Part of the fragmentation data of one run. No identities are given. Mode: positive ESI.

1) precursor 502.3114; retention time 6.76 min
strong (>30%): 502.311
medium (5-30%): 307.259
weak (<5%): 89.058 245.227 308.260 499.339 128.953

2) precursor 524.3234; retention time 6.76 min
strong (>30%): 524.325
medium (5-30%): 307.264
weak (<5%): 503.972

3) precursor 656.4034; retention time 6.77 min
strong (>30%): 656.403
weak (<5%): 307.263 590.360 590.868 308.266 591.364 158.964

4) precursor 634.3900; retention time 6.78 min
strong (>30%): 634.389 631.430
medium (5-30%): 307.263 632.432
weak (<5%): 630.435 133.086 568.346

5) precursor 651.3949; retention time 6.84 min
strong (>30%): 651.392
medium (5-30%): 227.200
weak (<5%): 307.263 228.206 262.925 133.084 648.383 128.951 585.850

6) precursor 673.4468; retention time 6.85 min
strong (>30%): 673.449
medium (5-30%): 607.368
weak (<5%): 227.200 607.862 158.963 670.415 608.357 200.957

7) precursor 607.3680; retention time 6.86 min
strong (>30%): 607.367
medium (5-30%): 227.201 541.331
weak (<5%): 541.828 307.262 542.327 200.950

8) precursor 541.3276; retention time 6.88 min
strong (>30%): 541.327
medium (5-30%): 227.200
weak (<5%): 475.287 475.790 228.202 200.951 538.819 539.331

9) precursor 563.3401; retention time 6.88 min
strong (>30%): 563.340
medium (5-30%): 497.301 227.199 497.804
weak (<5%): 453.271 498.305 453.772 561.396 475.289 228.206 158.962 483.276 505.279 177.107

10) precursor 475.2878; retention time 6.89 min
strong (>30%): 475.287
medium (5-30%): 227.200
weak (<5%): 228.203 89.059 133.085

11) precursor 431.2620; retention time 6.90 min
strong (>30%): 227.200 431.260
medium (5-30%): 228.204 89.059 196.085 428.751 233.068
weak (<5%): 428.250 133.084 174.072

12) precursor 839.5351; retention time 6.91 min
strong (>30%): 839.534
weak (<5%): 227.200

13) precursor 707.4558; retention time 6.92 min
strong (>30%): 707.456
weak (<5%): 707.811

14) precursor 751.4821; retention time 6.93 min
strong (>30%): 751.482

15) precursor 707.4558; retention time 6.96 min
strong (>30%): 707.456

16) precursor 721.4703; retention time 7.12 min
strong (>30%): 721.473
medium (5-30%): 200.949
weak (<5%): 264.931 90.977

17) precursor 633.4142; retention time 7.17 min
strong (>30%): 633.420
medium (5-30%): 226.949 200.950 158.965
weak (<5%): 128.953

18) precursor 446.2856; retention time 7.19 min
strong (>30%): 446.284
medium (5-30%): 443.331 128.953 444.337

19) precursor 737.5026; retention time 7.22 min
strong (>30%): 737.503
weak (<5%): 200.952 226.951 216.919 694.073 427.206

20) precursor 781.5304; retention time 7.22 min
strong (>30%): 781.530
weak (<5%): 200.950 226.953 649.449

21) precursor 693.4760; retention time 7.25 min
strong (>30%): 693.477
weak (<5%): 216.921 226.950 656.377 158.963

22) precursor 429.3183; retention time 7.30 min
strong (>30%): 429.318
medium (5-30%): 311.293
weak (<5%): 312.297 128.954

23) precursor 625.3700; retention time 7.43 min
strong (>30%): 622.029
medium (5-30%): 623.032 540.005 477.989 625.370
weak (<5%): 558.017 393.971

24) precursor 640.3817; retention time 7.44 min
strong (>30%): 640.380
medium (5-30%): 596.020 596.347 596.690 158.964 90.976 226.952 613.341 307.264

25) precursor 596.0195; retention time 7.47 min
strong (>30%): 596.020
medium (5-30%): 200.953 581.341 563.350 551.987 305.154 592.876 109.100
weak (<5%): 89.060 227.199

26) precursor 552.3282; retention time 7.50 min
strong (>30%): 552.326
medium (5-30%): 519.332 90.976 549.347

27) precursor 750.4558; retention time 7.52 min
strong (>30%): 750.455
weak (<5%): 307.262 226.952 684.411 216.922 158.966 684.919 133.084 724.426 151.147 218.919 278.891

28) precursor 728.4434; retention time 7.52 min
strong (>30%): 728.441
weak (<5%): 307.262 308.266 128.952 95.086 662.407 158.962 725.451 264.928 726.420 133.084 725.939

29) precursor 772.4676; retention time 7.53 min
strong (>30%): 772.467
medium (5-30%): 706.431
weak (<5%): 307.264 226.946 706.934 707.433 133.085 200.950 308.269 177.109 430.850

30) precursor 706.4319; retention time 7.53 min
strong (>30%): 706.428
weak (<5%): 307.263 216.922 158.964 308.273 133.085 226.951 644.007 264.926

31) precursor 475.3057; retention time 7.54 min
strong (>30%): 475.305
weak (<5%): 200.949 64.978 133.084

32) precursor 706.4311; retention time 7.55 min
strong (>30%): 706.429
weak (<5%): 226.952 507.276 307.263 158.967 90.974 128.954 640.383 671.411

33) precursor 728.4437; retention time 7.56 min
strong (>30%): 728.442
medium (5-30%): 255.231 507.277 307.265 662.406
weak (<5%): 200.949 662.914 724.775 128.952 709.419

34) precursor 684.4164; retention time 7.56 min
strong (>30%): 684.417
medium (5-30%): 507.272
weak (<5%): 226.950 216.921 307.260 508.274 200.950 158.964 255.231 256.237 227.200 218.918 680.741

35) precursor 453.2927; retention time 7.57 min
strong (>30%): 453.292

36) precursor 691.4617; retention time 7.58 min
strong (>30%): 691.461
weak (<5%): 688.467 226.953 662.897 689.461 158.964 662.410 352.902 216.918

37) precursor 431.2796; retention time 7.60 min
strong (>30%): 431.279
medium (5-30%): 311.292 90.976 158.963

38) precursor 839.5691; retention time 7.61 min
strong (>30%): 839.570
weak (<5%): 226.951 772.979 772.456 294.944

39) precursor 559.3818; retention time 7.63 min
strong (>30%): 559.382
medium (5-30%): 556.390
weak (<5%): 557.398 174.950 158.964

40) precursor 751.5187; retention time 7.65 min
strong (>30%): 751.518
weak (<5%): 750.460 750.957

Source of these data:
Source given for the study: Marine Sediment
Mass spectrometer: impact
This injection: method: C18 RP-UHPLC, positive mode, Bruker maXis Impact; extract: 50% methanol; material: marine reef sediment
Dataset: SEED Sediment Samples Dec 2018
